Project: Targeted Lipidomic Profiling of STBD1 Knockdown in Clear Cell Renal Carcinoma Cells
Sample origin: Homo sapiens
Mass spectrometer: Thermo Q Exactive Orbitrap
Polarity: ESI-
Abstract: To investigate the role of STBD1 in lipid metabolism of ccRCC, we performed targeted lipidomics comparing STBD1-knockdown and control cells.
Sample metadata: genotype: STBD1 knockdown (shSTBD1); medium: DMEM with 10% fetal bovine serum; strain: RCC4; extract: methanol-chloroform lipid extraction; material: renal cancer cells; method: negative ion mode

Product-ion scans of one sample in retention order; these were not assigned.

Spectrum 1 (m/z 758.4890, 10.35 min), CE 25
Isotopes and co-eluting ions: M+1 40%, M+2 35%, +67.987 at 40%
700.8482	3.7
700.5275	28.1
436.2853	5.9
359.4160	3.9
283.2564	6.5
282.2510	16.6
281.2485	100.0
255.2324	11.4
151.1396	3.4
91.0277	4.1

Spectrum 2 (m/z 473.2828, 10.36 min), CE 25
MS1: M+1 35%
473.2818	100.0
420.6069	3.5
398.1612	3.2
385.5368	3.2
145.2371	2.7
117.2293	2.7
98.4383	2.8
97.4787	16.9

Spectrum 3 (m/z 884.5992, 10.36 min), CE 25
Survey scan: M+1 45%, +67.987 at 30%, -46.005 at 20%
579.7662	14.6
579.6827	14.8
380.0093	7.4
281.2478	7.7
263.9237	6.1
158.8996	7.4
112.9843	100.0

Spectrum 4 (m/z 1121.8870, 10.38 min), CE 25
1121.8868	27.3
1043.9094	43.5
972.8389	5.7
969.4154	5.4
813.7639	6.0
772.7411	66.7
760.7420	46.7
672.6801	23.5
651.9188	4.8
586.5989	5.1
526.2742	4.2
474.1031	4.9
423.0993	4.6
350.9804	5.2
301.7627	3.9
234.8898	5.4
229.1343	100.0
194.8184	4.9
182.1293	12.5
158.0602	55.3
137.0714	9.7

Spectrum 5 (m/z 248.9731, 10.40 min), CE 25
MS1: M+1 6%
249.0265	0.8
248.9731	100.0
248.9193	0.7

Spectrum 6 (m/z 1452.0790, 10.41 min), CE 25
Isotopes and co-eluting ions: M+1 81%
1292.9182	10.9
1089.1823	8.8
845.0521	8.5
750.5444	43.4
700.6603	8.4
700.5350	38.4
464.3128	13.5
436.2847	8.2
303.2327	100.0
281.2487	97.0
266.0414	7.3
253.2157	7.8

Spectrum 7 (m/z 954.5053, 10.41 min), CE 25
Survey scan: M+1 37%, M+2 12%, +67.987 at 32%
818.5350	9.0
750.5447	79.2
661.9623	7.6
541.6504	8.1
464.3129	17.2
452.7669	7.8
431.4161	8.6
365.7275	9.4
303.2329	100.0
112.9845	33.4

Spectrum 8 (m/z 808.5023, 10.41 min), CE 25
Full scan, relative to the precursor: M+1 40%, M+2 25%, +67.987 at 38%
808.4963	28.2
750.5442	26.6
618.6870	8.4
565.1221	6.3
464.3129	13.0
303.2332	100.0
281.2483	8.4
259.2430	10.5
232.9769	6.0
172.0696	6.1
101.1004	5.3

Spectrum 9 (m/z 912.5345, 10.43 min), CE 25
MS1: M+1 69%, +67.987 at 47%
840.6461	7.8
776.5574	67.5
746.8859	7.2
464.3154	10.5
446.3037	8.4
329.2486	100.0
329.2104	3.7
285.2591	7.3
112.9842	19.0

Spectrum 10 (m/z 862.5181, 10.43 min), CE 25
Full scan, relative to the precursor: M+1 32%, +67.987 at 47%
726.5458	48.3
681.2280	5.2
547.5668	4.3
519.5175	4.6
470.3539	4.8
444.2861	4.9
434.9915	4.4
400.2259	4.1
330.2516	4.9
329.2468	5.1
281.9849	5.3
281.2486	100.0
167.9469	3.9

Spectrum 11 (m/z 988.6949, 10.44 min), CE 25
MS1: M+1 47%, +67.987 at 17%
942.6797	84.0
579.7832	77.8
579.7004	100.0
174.9555	87.1
113.0229	38.2

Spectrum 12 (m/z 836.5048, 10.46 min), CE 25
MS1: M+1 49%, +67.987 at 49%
836.5137	4.8
768.5322	9.6
700.5292	67.0
436.2824	6.8
329.2492	5.2
312.7102	3.2
305.2495	27.2
304.2365	4.1
303.2295	3.1
283.2642	8.8
281.2485	100.0
255.2334	8.2
253.2162	5.2
112.9845	6.9

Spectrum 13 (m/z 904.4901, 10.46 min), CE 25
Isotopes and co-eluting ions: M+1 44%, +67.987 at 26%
776.2426	7.8
768.5292	21.5
700.5286	76.4
305.2485	19.8
303.2318	9.4
283.2641	6.8
281.2488	100.0
255.2335	10.0
253.2163	6.5
240.1296	6.4
231.7444	7.3
162.8835	6.8
158.9764	9.2
112.9841	30.1

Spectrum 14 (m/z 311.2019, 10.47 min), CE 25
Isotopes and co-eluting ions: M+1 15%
311.1995	100.0
265.0626	5.0
253.9611	5.4
174.9546	22.8
149.0963	16.7

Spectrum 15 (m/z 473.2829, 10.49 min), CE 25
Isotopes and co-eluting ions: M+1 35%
473.2818	100.0
455.1120	3.7
113.3431	3.0
97.6557	2.7
97.4820	5.6
97.4756	8.3
86.7248	2.7
85.1346	2.8

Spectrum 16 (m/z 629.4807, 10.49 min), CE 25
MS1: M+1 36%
561.9108	98.0
498.7757	100.0
270.8417	87.5
169.1728	79.0
96.9935	84.3

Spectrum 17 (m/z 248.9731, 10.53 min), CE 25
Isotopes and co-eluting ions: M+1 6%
248.9731	100.0
112.9843	0.9

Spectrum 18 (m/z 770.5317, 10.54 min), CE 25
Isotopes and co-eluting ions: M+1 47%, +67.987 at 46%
702.5438	50.6
438.2987	6.7
281.2801	3.3
281.2484	100.0
255.2326	25.1
253.2165	4.5

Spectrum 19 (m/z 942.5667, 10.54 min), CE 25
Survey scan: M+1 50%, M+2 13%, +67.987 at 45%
920.2106	3.6
180.9717	6.5
112.9843	100.0
102.9549	3.1

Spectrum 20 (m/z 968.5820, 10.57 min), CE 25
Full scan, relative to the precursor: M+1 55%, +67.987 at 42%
180.9726	4.5
112.9843	100.0

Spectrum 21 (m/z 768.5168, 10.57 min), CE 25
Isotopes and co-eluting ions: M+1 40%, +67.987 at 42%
700.5259	45.9
548.0320	4.2
436.2832	11.3
418.2763	5.0
393.2842	4.4
305.2488	46.1
283.2652	22.9
281.2705	3.3
281.2486	100.0
255.2323	9.8
253.2171	14.0
130.1708	5.0

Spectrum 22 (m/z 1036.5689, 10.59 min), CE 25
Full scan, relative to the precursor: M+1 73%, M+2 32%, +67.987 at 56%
248.9599	5.8
180.9723	7.0
112.9843	100.0

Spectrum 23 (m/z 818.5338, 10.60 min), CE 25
758.5870	69.4
750.5446	40.9
579.7532	16.9
579.6707	32.3
579.5629	13.3
464.3157	12.5
311.2952	27.7
303.2321	100.0
282.2521	21.0
281.2484	81.9
281.0595	15.0
280.2379	27.0
279.2331	24.9
269.2485	15.5
267.2332	19.0
255.2321	24.9

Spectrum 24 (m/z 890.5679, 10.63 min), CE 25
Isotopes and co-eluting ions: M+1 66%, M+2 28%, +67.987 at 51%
754.5744	4.8
281.2485	5.6
102.9555	100.0
78.9241	3.3
77.0205	3.4

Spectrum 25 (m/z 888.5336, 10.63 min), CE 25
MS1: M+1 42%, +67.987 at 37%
839.5460	20.3
752.5606	73.1
741.5179	16.4
420.3846	20.4
303.2324	100.0
143.1485	13.9
86.0094	14.0

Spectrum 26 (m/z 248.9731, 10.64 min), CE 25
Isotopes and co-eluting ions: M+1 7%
248.9731	100.0
112.9843	0.6

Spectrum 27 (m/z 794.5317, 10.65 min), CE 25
726.5463	18.0
480.3112	6.1
331.2643	100.0
283.2641	39.6
281.2483	11.2
279.2328	38.4
140.0107	5.2

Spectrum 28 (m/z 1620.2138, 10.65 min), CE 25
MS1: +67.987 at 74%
1437.1541	8.5
1422.2920	9.5
1212.5205	7.4
1155.2213	6.9
1125.4379	8.5
833.5945	8.1
777.9453	8.6
773.5887	48.7
772.5853	52.5
503.5092	6.6
283.2648	25.5
282.2523	24.0
281.2488	100.0
182.1410	6.2
138.8825	6.6
110.7369	6.0
105.8672	7.0
102.9674	5.9
97.4825	11.9
97.4756	23.0
84.6391	6.7
76.0333	5.9

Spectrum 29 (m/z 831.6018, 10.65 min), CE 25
771.5754	50.1
744.2246	21.3
649.1836	17.6
544.1578	16.8
505.2749	18.6
411.4646	20.9
383.0594	16.5
352.6554	21.1
282.2529	76.1
281.2480	100.0
251.9055	16.6
215.9301	14.3

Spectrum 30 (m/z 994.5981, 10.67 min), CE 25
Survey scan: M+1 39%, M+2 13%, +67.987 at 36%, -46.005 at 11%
946.9431	5.4
423.7283	5.6
119.9316	4.3
119.0816	4.1
112.9844	100.0
99.0472	4.6

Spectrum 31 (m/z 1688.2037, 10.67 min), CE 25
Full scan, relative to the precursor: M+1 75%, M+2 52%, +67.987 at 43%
1218.7957	6.8
1011.6445	7.8
772.5790	10.8
281.2502	6.1
155.8757	5.4
112.9844	100.0
101.3262	6.1
97.4766	28.1

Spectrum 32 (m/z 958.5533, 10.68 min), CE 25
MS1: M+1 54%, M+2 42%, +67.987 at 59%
512.2719	5.7
294.8728	6.5
268.7797	5.1
188.7716	5.7
170.9433	9.1
112.9841	19.0
102.9555	100.0

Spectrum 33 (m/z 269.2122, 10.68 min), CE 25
269.2124	100.0
87.8909	7.1
86.0903	7.0

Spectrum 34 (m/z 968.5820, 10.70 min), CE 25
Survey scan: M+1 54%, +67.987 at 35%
180.9722	6.7
112.9844	100.0

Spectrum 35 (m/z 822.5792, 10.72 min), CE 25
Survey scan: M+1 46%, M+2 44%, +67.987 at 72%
772.5870	34.1
508.3417	3.8
358.2838	4.3
357.2801	4.4
309.2786	3.3
283.2641	29.4
281.2802	3.5
281.2486	100.0
255.2327	5.7

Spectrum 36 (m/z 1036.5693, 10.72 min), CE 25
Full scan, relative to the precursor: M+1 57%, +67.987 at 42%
248.9603	4.9
180.9728	7.9
112.9844	100.0

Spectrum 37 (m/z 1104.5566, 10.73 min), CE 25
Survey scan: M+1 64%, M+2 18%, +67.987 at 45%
903.1711	4.3
709.5020	3.9
621.1488	4.8
586.9149	4.1
248.9600	23.2
180.9717	19.6
159.1104	3.7
112.9843	100.0

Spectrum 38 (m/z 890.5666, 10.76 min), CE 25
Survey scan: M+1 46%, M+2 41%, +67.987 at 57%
858.7258	4.0
622.3527	4.1
585.8359	3.5
491.9005	4.0
386.7750	3.6
285.8229	3.5
281.2489	5.0
102.9555	100.0
95.0570	3.1

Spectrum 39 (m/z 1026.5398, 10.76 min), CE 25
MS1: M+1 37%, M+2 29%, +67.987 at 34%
906.2709	8.8
395.2957	8.3
346.2523	6.9
238.9330	12.6
219.0692	6.8
192.9101	7.2
112.9840	26.6
102.9554	100.0

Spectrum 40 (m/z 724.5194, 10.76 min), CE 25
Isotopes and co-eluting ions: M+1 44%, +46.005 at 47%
579.6595	25.3
579.5761	27.9
158.9742	64.0
115.9195	100.0
107.9036	12.7
100.9320	17.0
81.0037	12.7
